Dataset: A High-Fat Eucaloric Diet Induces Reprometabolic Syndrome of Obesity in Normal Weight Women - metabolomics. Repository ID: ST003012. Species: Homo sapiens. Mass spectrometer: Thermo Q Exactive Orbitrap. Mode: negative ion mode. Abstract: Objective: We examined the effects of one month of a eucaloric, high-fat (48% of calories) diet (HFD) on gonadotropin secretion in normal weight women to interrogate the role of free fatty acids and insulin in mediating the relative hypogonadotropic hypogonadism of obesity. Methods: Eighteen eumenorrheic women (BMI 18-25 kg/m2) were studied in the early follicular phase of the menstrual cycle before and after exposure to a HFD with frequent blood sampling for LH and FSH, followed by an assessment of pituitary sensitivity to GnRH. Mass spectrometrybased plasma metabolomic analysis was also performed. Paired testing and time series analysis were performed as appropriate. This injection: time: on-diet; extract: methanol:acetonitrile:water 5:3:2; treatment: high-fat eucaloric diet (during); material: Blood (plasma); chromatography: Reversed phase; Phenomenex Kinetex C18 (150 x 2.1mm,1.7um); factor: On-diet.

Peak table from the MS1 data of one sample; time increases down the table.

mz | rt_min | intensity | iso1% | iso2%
118.926 | 0.05 | 2.2e5 | - | -
118.926 | 0.09 | 2.4e5 | - | -
131.035 | 0.10 | 1.8e4 | - | -
116.924 | 0.14 | 6.1e4 | - | -
117.931 | 0.17 | 1.6e4 | - | -
118.926 | 0.21 | 2.7e5 | - | -
115.002 | 0.21 | 1.8e4 | - | -
83.026 | 0.21 | 1.7e4 | - | -
118.926 | 0.27 | 2.4e5 | - | -
117.931 | 0.28 | 1.5e4 | - | -
94.982 | 0.35 | 2.3e4 | - | -
83.026 | 0.36 | 1.5e4 | - | -
118.926 | 0.37 | 2.3e5 | - | -
116.923 | 0.40 | 6.6e4 | - | -
114.933 | 0.42 | 4.1e5 | - | -
116.923 | 0.44 | 4.9e4 | - | -
369.983 | 0.46 | 3.1e5 | - | -
303.003 | 0.47 | 4.0e5 | - | -
380.999 | 0.47 | 3.1e5 | - | -
692.017 | 0.47 | 3.1e5 | - | -
391.009 | 0.47 | 2.2e5 | - | -
230.982 | 0.47 | 1.4e5 | - | -
522.007 | 0.47 | 1.1e5 | - | -
317.991 | 0.47 | 8.3e4 | - | -
87.001 | 0.47 | 8.1e4 | - | -
175.495 | 0.48 | 4.3e5 | - | -
640.094 | 0.48 | 4.1e5 | - | -
259.013 | 0.48 | 3.0e5 | - | -
687.027 | 0.48 | 2.8e5 | 75 | -
674.044 | 0.48 | 2.6e5 | - | -
161.960 | 0.48 | 1.7e5 | - | -
686.527 | 0.48 | 1.4e5 | - | -
97.003 | 0.48 | 1.3e5 | - | -
90.008 | 0.48 | 1.2e5 | - | -
226.987 | 0.48 | 1.1e5 | - | -
255.018 | 0.48 | 1.0e5 | - | -
313.996 | 0.48 | 9.8e4 | - | -
420.010 | 0.48 | 7.6e4 | - | -
339.015 | 0.48 | 3.1e5 | - | -
229.984 | 0.48 | 2.2e5 | - | -
510.524 | 0.48 | 1.8e5 | - | -
176.495 | 0.48 | 1.5e5 | - | -
501.537 | 0.48 | 1.2e5 | - | -
86.751 | 0.48 | 1.0e5 | - | -
172.008 | 0.49 | 3.5e5 | - | -
259.019 | 0.49 | 2.8e5 | - | -
217.003 | 0.49 | 2.7e5 | - | -
214.025 | 0.49 | 2.6e5 | - | -
353.997 | 0.49 | 2.2e5 | - | -
290.006 | 0.49 | 2.1e5 | - | -
678.540 | 0.49 | 1.9e5 | - | -
88.039 | 0.49 | 4.3e5 | - | -
212.959 | 0.49 | 2.9e5 | - | -
256.001 | 0.49 | 2.8e5 | - | -
271.025 | 0.49 | 2.1e5 | - | -
82.258 | 0.49 | 1.7e5 | - | -
73.231 | 0.49 | 1.2e5 | - | -
125.986 | 0.49 | 9.2e4 | - | -
244.001 | 0.49 | 9.1e4 | - | -
273.073 | 0.50 | 4.3e5 | - | -
257.022 | 0.50 | 2.3e5 | - | -
240.043 | 0.50 | 2.1e5 | - | -
169.976 | 0.50 | 2.1e5 | - | -
254.994 | 0.50 | 2.0e5 | - | -
283.025 | 0.50 | 1.9e5 | - | -
177.992 | 0.50 | 1.9e5 | - | -
140.002 | 0.50 | 1.8e5 | - | -
107.029 | 0.50 | 1.7e5 | - | -
969.131 | 0.50 | 1.6e5 | - | -
97.967 | 0.50 | 1.5e5 | - | -
247.058 | 0.50 | 1.4e5 | - | -
231.062 | 0.50 | 3.7e5 | - | -
299.020 | 0.50 | 3.6e5 | - | -
130.032 | 0.50 | 3.4e5 | - | -
327.015 | 0.50 | 3.3e5 | - | -
641.091 | 0.50 | 3.3e5 | - | -
171.076 | 0.50 | 3.2e5 | - | -
321.042 | 0.50 | 3.0e5 | - | -
913.212 | 0.50 | 3.0e5 | - | -
123.540 | 0.50 | 2.7e5 | - | -
176.992 | 0.50 | 2.4e5 | - | -
228.075 | 0.50 | 2.3e5 | - | -
257.008 | 0.50 | 1.9e5 | - | -
305.063 | 0.50 | 1.8e5 | - | -
269.009 | 0.50 | 1.6e5 | - | -
94.039 | 0.50 | 1.5e5 | - | -
112.039 | 0.50 | 1.4e5 | - | -
163.003 | 0.50 | 1.4e5 | - | -
175.502 | 0.50 | 1.3e5 | - | -
405.028 | 0.51 | 3.9e5 | - | -
211.987 | 0.51 | 2.9e5 | - | -
246.086 | 0.51 | 2.7e5 | - | -
354.994 | 0.51 | 2.7e5 | - | -
352.015 | 0.51 | 2.4e5 | - | -
186.000 | 0.51 | 1.9e5 | - | -
129.066 | 0.51 | 1.8e5 | - | -
263.010 | 0.51 | 1.5e5 | - | -
166.505 | 0.51 | 1.5e5 | - | -
973.128 | 0.51 | 1.5e5 | - | -
719.094 | 0.51 | 1.4e5 | - | -
105.073 | 0.51 | 1.3e5 | - | -
311.020 | 0.51 | 1.2e5 | - | -
444.971 | 0.51 | 1.5e5 | - | -
111.928 | 0.51 | 1.5e5 | - | -
97.958 | 0.51 | 1.4e5 | - | -
169.061 | 0.51 | 1.3e5 | - | -
98.963 | 0.51 | 1.3e5 | - | -
373.009 | 0.51 | 1.3e5 | - | -
73.016 | 0.51 | 9.5e4 | - | -
207.014 | 0.52 | 3.7e5 | - | -
411.020 | 0.52 | 2.3e5 | - | -
194.927 | 0.52 | 2.1e5 | - | -
175.003 | 0.52 | 1.4e5 | - | -
141.066 | 0.53 | 3.4e5 | - | -
661.066 | 0.53 | 3.2e5 | 66 | -
180.498 | 0.53 | 2.8e5 | - | -
173.056 | 0.53 | 2.7e5 | - | -
356.993 | 0.53 | 2.6e5 | - | -
129.029 | 0.53 | 2.2e5 | - | -
217.029 | 0.53 | 1.7e5 | - | -
495.550 | 0.53 | 1.5e5 | - | -
545.105 | 0.53 | 1.4e5 | - | -
487.060 | 0.53 | 1.3e5 | - | -
229.083 | 0.53 | 1.4e5 | - | -
246.992 | 0.54 | 2.0e5 | - | -
172.830 | 0.54 | 1.4e5 | - | -
462.069 | 0.54 | 1.1e5 | - | -
168.041 | 0.54 | 5.9e4 | - | -
411.031 | 0.54 | 3.4e5 | 23 | -
170.832 | 0.54 | 2.9e5 | - | -
378.019 | 0.54 | 2.7e5 | - | -
757.043 | 0.54 | 2.1e5 | - | -
168.836 | 0.54 | 1.8e5 | - | -
772.010 | 0.54 | 1.5e5 | - | -
386.989 | 0.54 | 1.5e5 | - | -
134.035 | 0.54 | 1.5e5 | - | -
710.010 | 0.54 | 1.3e5 | - | -
190.038 | 0.54 | 1.2e5 | - | -
155.045 | 0.54 | 1.1e5 | - | -
658.058 | 0.54 | 1.1e5 | - | -
386.977 | 0.54 | 1.0e5 | - | -
727.979 | 0.54 | 8.8e4 | - | -
184.942 | 0.54 | 6.9e4 | - | -
148.863 | 0.55 | 4.2e5 | - | -
300.005 | 0.55 | 4.1e5 | - | -
444.981 | 0.55 | 3.3e5 | - | -
206.869 | 0.55 | 3.2e5 | - | -
194.946 | 0.55 | 2.5e5 | - | -
208.867 | 0.55 | 2.4e5 | - | -
174.946 | 0.55 | 1.9e5 | - | -
402.954 | 0.55 | 1.7e5 | - | -
176.935 | 0.55 | 1.6e5 | - | -
161.011 | 0.55 | 1.1e5 | - | -
445.979 | 0.55 | 1.1e5 | - | -
786.975 | 0.55 | 8.6e4 | - | -
176.022 | 0.55 | 7.6e4 | - | -
693.005 | 0.55 | 6.2e4 | - | -
259.014 | 0.55 | 5.7e4 | - | -
340.001 | 0.55 | 3.1e5 | - | -
131.001 | 0.55 | 1.8e5 | - | -
124.990 | 0.55 | 1.6e5 | - | -
395.967 | 0.55 | 1.4e5 | - | -
149.011 | 0.55 | 1.2e5 | - | -
172.027 | 0.55 | 1.0e5 | - | -
106.013 | 0.55 | 7.7e4 | - | -
692.006 | 0.55 | 7.1e4 | - | -
761.954 | 0.55 | 6.2e4 | - | -
355.985 | 0.56 | 3.8e5 | - | -
125.945 | 0.56 | 3.8e5 | - | -
82.970 | 0.56 | 3.5e5 | - | -
354.986 | 0.56 | 3.3e5 | - | -
217.083 | 0.56 | 3.1e5 | - | -
330.482 | 0.56 | 3.0e5 | - | -
84.008 | 0.56 | 3.0e5 | - | -
256.016 | 0.56 | 2.9e5 | - | -
274.105 | 0.56 | 2.9e5 | - | -
462.990 | 0.56 | 2.8e5 | - | -
409.986 | 0.56 | 2.7e5 | 25 | 39
200.973 | 0.56 | 2.4e5 | - | -
407.990 | 0.56 | 2.3e5 | - | -
432.975 | 0.56 | 2.2e5 | - | -
185.950 | 0.56 | 2.2e5 | - | -
161.841 | 0.56 | 2.1e5 | - | -
226.976 | 0.56 | 2.0e5 | - | -
305.977 | 0.56 | 1.9e5 | - | -
382.486 | 0.56 | 1.8e5 | - | -
415.948 | 0.56 | 1.8e5 | - | -
327.486 | 0.56 | 1.6e5 | - | -
159.844 | 0.56 | 1.6e5 | - | -
368.985 | 0.56 | 1.6e5 | - | -
441.973 | 0.56 | 1.5e5 | - | -
383.485 | 0.56 | 1.4e5 | - | -
331.481 | 0.56 | 1.4e5 | - | -
91.965 | 0.56 | 1.4e5 | - | -
762.949 | 0.56 | 1.3e5 | - | -
490.490 | 0.56 | 1.3e5 | - | -
489.492 | 0.56 | 1.2e5 | - | -
463.988 | 0.56 | 1.1e5 | - | -
421.481 | 0.56 | 1.0e5 | - | -
435.490 | 0.56 | 9.9e4 | - | -
487.976 | 0.56 | 9.8e4 | - | -
98.972 | 0.56 | 9.5e4 | - | -
126.030 | 0.56 | 9.1e4 | - | -
436.488 | 0.56 | 8.8e4 | - | -
351.977 | 0.56 | 8.5e4 | - | -
728.981 | 0.56 | 8.1e4 | - | -
188.023 | 0.56 | 7.4e4 | - | -
513.996 | 0.56 | 6.9e4 | - | -
284.992 | 0.56 | 6.8e4 | - | -
107.984 | 0.56 | 5.0e4 | - | -
250.976 | 0.56 | 3.7e5 | - | -
123.948 | 0.56 | 3.2e5 | - | -
227.984 | 0.56 | 2.3e5 | - | -
193.035 | 0.56 | 1.3e5 | - | -
384.484 | 0.56 | 8.2e4 | - | -
158.962 | 0.56 | 6.3e4 | - | -
342.987 | 0.57 | 3.7e5 | - | -
108.918 | 0.57 | 2.6e5 | - | -
106.921 | 0.57 | 2.5e5 | - | -
74.939 | 0.57 | 2.0e5 | - | -
460.993 | 0.57 | 1.6e5 | - | -
375.985 | 0.57 | 1.6e5 | - | -
151.873 | 0.57 | 1.5e5 | - | -
156.983 | 0.57 | 1.3e5 | - | -
180.859 | 0.57 | 1.3e5 | - | -
224.007 | 0.57 | 9.8e4 | - | -
208.934 | 0.57 | 7.3e4 | - | -
154.927 | 0.57 | 4.2e5 | - | -
154.868 | 0.57 | 4.1e5 | - | -
246.982 | 0.57 | 4.0e5 | - | -
356.983 | 0.57 | 3.7e5 | - | -
329.483 | 0.57 | 3.6e5 | - | -
111.019 | 0.57 | 3.3e5 | - | -
191.055 | 0.57 | 3.2e5 | - | -
122.035 | 0.57 | 3.2e5 | - | -
299.986 | 0.57 | 2.8e5 | - | -
209.030 | 0.57 | 2.8e5 | - | -
328.485 | 0.57 | 2.7e5 | - | -
290.993 | 0.57 | 2.3e5 | - | -
102.018 | 0.57 | 2.2e5 | - | -
201.802 | 0.57 | 2.2e5 | - | -
357.982 | 0.57 | 1.8e5 | - | -
190.892 | 0.57 | 1.8e5 | - | -
464.987 | 0.57 | 1.8e5 | - | -
140.045 | 0.57 | 1.5e5 | - | -
204.070 | 0.57 | 1.5e5 | - | -
156.924 | 0.57 | 1.3e5 | - | -
168.831 | 0.57 | 1.3e5 | - | -
252.974 | 0.57 | 1.1e5 | - | -
192.889 | 0.57 | 1.1e5 | - | -
116.003 | 0.57 | 1.0e5 | - | -
177.859 | 0.57 | 9.7e4 | - | -
178.858 | 0.57 | 9.1e4 | - | -
175.839 | 0.57 | 8.7e4 | - | -
222.010 | 0.57 | 8.1e4 | - | -
166.061 | 0.57 | 6.9e4 | - | -
117.029 | 0.57 | 6.2e4 | - | -
295.005 | 0.57 | 5.8e4 | - | -
142.025 | 0.57 | 5.7e4 | - | -
203.103 | 0.58 | 4.1e5 | - | -
724.975 | 0.58 | 3.3e5 | 36 | -
157.862 | 0.58 | 3.1e5 | - | -
100.998 | 0.58 | 3.1e5 | - | -
91.002 | 0.58 | 2.9e5 | - | -
165.040 | 0.58 | 2.8e5 | - | -
182.031 | 0.58 | 2.4e5 | - | -
176.836 | 0.58 | 2.1e5 | - | -
160.061 | 0.58 | 2.0e5 | - | -
760.952 | 0.58 | 1.7e5 | - | -
434.972 | 0.58 | 1.7e5 | - | -
349.006 | 0.58 | 1.5e5 | - | -
286.026 | 0.58 | 1.4e5 | - | -
369.983 | 0.58 | 1.3e5 | - | -
335.982 | 0.58 | 1.2e5 | - | -
463.954 | 0.58 | 1.1e5 | - | -
181.000 | 0.58 | 1.1e5 | - | -
167.996 | 0.58 | 1.1e5 | - | -
189.040 | 0.58 | 1.0e5 | - | -
200.931 | 0.58 | 9.9e4 | - | -
366.986 | 0.58 | 9.0e4 | - | -
139.025 | 0.58 | 8.7e4 | - | -
173.842 | 0.58 | 8.3e4 | - | -
167.834 | 0.58 | 6.8e4 | - | -
173.081 | 0.58 | 6.2e4 | - | -
138.066 | 0.58 | 4.9e4 | - | -
116.024 | 0.58 | 4.9e4 | - | -
156.865 | 0.58 | 2.0e5 | - | -
130.050 | 0.58 | 2.0e5 | - | -
125.000 | 0.58 | 1.9e5 | - | -
165.837 | 0.58 | 1.9e5 | - | -
204.994 | 0.58 | 1.8e5 | - | -
403.951 | 0.58 | 1.7e5 | - | -
437.918 | 0.58 | 9.9e4 | - | -
710.979 | 0.58 | 8.6e4 | - | -
140.009 | 0.58 | 6.7e4 | - | -
319.008 | 0.58 | 6.0e4 | - | -
401.954 | 0.59 | 4.4e5 | - | -
296.038 | 0.59 | 3.4e5 | - | -
166.012 | 0.59 | 3.1e5 | - | -
266.947 | 0.59 | 3.1e5 | - | -
137.873 | 0.59 | 2.8e5 | - | -
548.001 | 0.59 | 2.4e5 | - | -
206.031 | 0.59 | 2.0e5 | - | -
688.997 | 0.59 | 1.9e5 | 56 | -
139.870 | 0.59 | 1.8e5 | - | -
112.998 | 0.59 | 1.7e5 | - | -
124.014 | 0.59 | 1.6e5 | - | -
187.041 | 0.59 | 1.6e5 | - | -
173.962 | 0.59 | 1.5e5 | - | -
244.968 | 0.59 | 1.4e5 | - | -
144.029 | 0.59 | 1.4e5 | - | -
443.921 | 0.59 | 1.0e5 | - | -
96.019 | 0.59 | 8.7e4 | - | -
126.018 | 0.59 | 6.6e4 | - | -
136.051 | 0.59 | 3.7e5 | - | -
201.025 | 0.59 | 3.4e5 | - | -
146.982 | 0.59 | 3.0e5 | - | -
98.965 | 0.59 | 2.8e5 | - | -
99.924 | 0.59 | 2.8e5 | - | -
133.049 | 0.59 | 2.5e5 | - | -
199.010 | 0.59 | 2.3e5 | - | -
234.976 | 0.59 | 2.0e5 | - | -
187.009 | 0.59 | 1.8e5 | - | -
134.035 | 0.59 | 1.7e5 | - | -
151.006 | 0.59 | 1.6e5 | - | -
76.987 | 0.59 | 1.6e5 | - | -
165.004 | 0.59 | 1.5e5 | - | -
217.003 | 0.59 | 1.5e5 | - | -
172.946 | 0.59 | 1.3e5 | - | -
110.023 | 0.59 | 1.2e5 | - | -
139.001 | 0.59 | 1.1e5 | - | -
189.087 | 0.59 | 1.1e5 | - | -
121.013 | 0.59 | 1.0e5 | - | -
235.974 | 0.59 | 9.7e4 | - | -
123.019 | 0.59 | 9.6e4 | - | -
138.889 | 0.59 | 9.5e4 | - | -
112.014 | 0.59 | 9.2e4 | - | -
169.863 | 0.59 | 9.2e4 | - | -
176.981 | 0.59 | 8.5e4 | - | -
213.879 | 0.59 | 7.9e4 | - | -
236.971 | 0.59 | 7.8e4 | - | -
127.014 | 0.59 | 7.8e4 | - | -
169.951 | 0.59 | 7.7e4 | - | -
215.936 | 0.59 | 7.4e4 | - | -
150.066 | 0.59 | 7.1e4 | - | -
120.019 | 0.59 | 5.9e4 | - | -
97.003 | 0.59 | 5.6e4 | - | -
118.013 | 0.59 | 4.9e4 | - | -
193.072 | 0.59 | 4.1e4 | - | -
380.999 | 0.59 | 3.4e4 | - | -
82.028 | 0.60 | 3.9e5 | - | -
135.970 | 0.60 | 3.6e5 | - | -
73.028 | 0.60 | 3.5e5 | - | -
150.889 | 0.60 | 3.1e5 | - | -
125.034 | 0.60 | 3.0e5 | - | -
112.984 | 0.60 | 2.6e5 | - | -
107.024 | 0.60 | 2.5e5 | - | -
260.024 | 0.60 | 2.2e5 | - | -
187.097 | 0.60 | 2.1e5 | - | -
177.033 | 0.60 | 1.9e5 | - | -
108.019 | 0.60 | 1.8e5 | - | -
148.051 | 0.60 | 1.6e5 | - | -
254.990 | 0.60 | 1.5e5 | - | -
181.036 | 0.60 | 1.4e5 | - | -
96.008 | 0.60 | 1.4e5 | - | -
118.898 | 0.60 | 1.4e5 | - | -
198.028 | 0.60 | 1.4e5 | - | -
194.045 | 0.60 | 1.3e5 | - | -
99.006 | 0.60 | 1.3e5 | - | -
220.028 | 0.60 | 1.2e5 | - | -
144.065 | 0.60 | 1.2e5 | - | -
124.039 | 0.60 | 1.2e5 | - | -
121.039 | 0.60 | 1.1e5 | - | -
152.886 | 0.60 | 1.1e5 | - | -
138.030 | 0.60 | 1.1e5 | - | -
142.050 | 0.60 | 1.1e5 | - | -
139.050 | 0.60 | 1.0e5 | - | -
112.987 | 0.60 | 1.0e5 | - | -
112.039 | 0.60 | 9.6e4 | - | -
383.987 | 0.60 | 8.9e4 | - | -
119.024 | 0.60 | 8.2e4 | - | -
71.049 | 0.60 | 7.7e4 | - | -
318.016 | 0.60 | 7.2e4 | - | -
127.039 | 0.60 | 6.7e4 | - | -
150.030 | 0.60 | 5.9e4 | - | -
76.003 | 0.60 | 5.5e4 | - | -
132.056 | 0.60 | 5.3e4 | - | -
112.003 | 0.60 | 4.9e4 | - | -
220.960 | 0.60 | 4.4e4 | - | -
151.050 | 0.60 | 4.1e4 | - | -
181.050 | 0.61 | 2.8e5 | - | -
255.088 | 0.61 | 1.8e5 | - | -
160.892 | 0.61 | 1.3e5 | - | -
343.067 | 0.61 | 1.2e5 | - | -
84.989 | 0.61 | 7.0e4 | - | -
94.028 | 0.61 | 5.5e4 | - | -
152.938 | 0.61 | 4.2e4 | - | -
172.957 | 0.61 | 4.2e5 | - | -
346.011 | 0.61 | 3.5e5 | - | -
150.022 | 0.61 | 3.1e5 | - | -
